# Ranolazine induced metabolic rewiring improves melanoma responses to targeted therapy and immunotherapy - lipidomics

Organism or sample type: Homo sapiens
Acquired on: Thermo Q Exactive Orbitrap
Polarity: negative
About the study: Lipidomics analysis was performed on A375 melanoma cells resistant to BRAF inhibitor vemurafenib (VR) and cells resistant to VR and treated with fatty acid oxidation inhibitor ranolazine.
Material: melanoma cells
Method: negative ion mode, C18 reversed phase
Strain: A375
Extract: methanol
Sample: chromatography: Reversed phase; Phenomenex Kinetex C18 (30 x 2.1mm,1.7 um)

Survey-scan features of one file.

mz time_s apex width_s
311.169 152 1.6e5 6
339.200 152 1.4e5 5
390.093 152 9.6e4 3
293.179 152 8.8e4 4
335.221 152 8.7e4 7
201.076 152 8.7e4 43
439.343 152 8.2e4 9
505.149 152 8.0e4 5
481.427 152 8.0e4 9
309.205 152 7.3e4 6
504.151 152 7.1e4 3
425.363 152 7.0e4 11
217.039 152 6.6e4 12
436.206 152 6.6e4 34
471.333 152 6.6e4 12
411.311 152 5.9e4 13
413.254 152 5.3e4 5
197.118 152 5.3e4 30
685.544 152 5.3e4 3
339.216 152 5.2e4 7
351.291 152 5.2e4 4
287.187 152 5.1e4 8
495.369 152 4.7e4 12
231.124 152 4.6e4 4
145.050 152 4.6e4 17
359.208 152 4.5e4 4
385.259 152 4.4e4 4
313.202 152 4.2e4 4
481.390 152 4.1e4 22
359.134 152 3.7e4 4
449.239 152 3.3e4 8
341.109 152 3.3e4 4
153.055 152 2.8e4 5
597.510 153 1.4e5 4
372.276 153 1.1e5 3
443.242 153 1.0e5 5
997.809 153 9.6e4 2
289.129 153 9.6e4 44
349.276 153 9.1e4 2
301.129 153 8.6e4 6
507.150 153 8.0e4 5
187.060 153 8.0e4 5
157.050 153 7.7e4 5
487.400 153 7.2e4 8
351.252 153 6.8e4 2
506.150 153 6.7e4 3
411.252 153 6.7e4 3
159.065 153 6.5e4 31
297.153 153 6.2e4 3
455.375 153 6.0e4 13
297.207 153 5.8e4 4
197.081 153 5.6e4 4
309.174 153 5.6e4 4
327.291 153 5.4e4 5
437.364 153 5.3e4 7
271.155 153 5.3e4 27
501.151 153 5.2e4 3
599.322 153 5.0e4 4
241.224 153 4.9e4 2
497.385 153 4.9e4 8
275.114 153 4.9e4 19
311.150 153 4.8e4 10
171.019 153 4.8e4 131
433.243 153 4.6e4 7
355.214 153 4.5e4 5
753.515 153 4.5e4 7
395.317 153 4.4e4 7
361.150 153 4.3e4 3
469.353 153 4.3e4 7
187.133 153 3.7e4 7
415.270 153 3.5e4 6
199.060 153 3.3e4 3
172.105 153 3.0e4 7
253.145 153 2.8e4 9
231.087 153 1.6e5 25
224.027 153 1.4e5 4
389.076 153 1.3e5 6
313.078 153 1.1e5 4
525.249 153 8.2e4 6
202.987 153 7.9e4 5
395.353 153 7.8e4 6
451.379 153 6.4e4 12
158.126 153 5.2e4 67
339.181 153 5.0e4 18
299.006 153 3.7e4 4
291.145 153 3.5e4 4
495.442 153 3.5e4 4
139.075 153 3.5e4 6
388.496 153 3.1e4 3
274.138 153 2.8e4 3
392.265 154 1.4e5 5
297.047 154 8.2e4 5
427.199 154 6.5e4 12
525.416 154 5.6e4 2
325.165 154 4.7e4 9
240.059 154 4.4e4 2
369.264 154 4.3e4 5
477.270 154 4.3e4 10
512.235 154 4.3e4 4
225.025 154 7.3e4 4
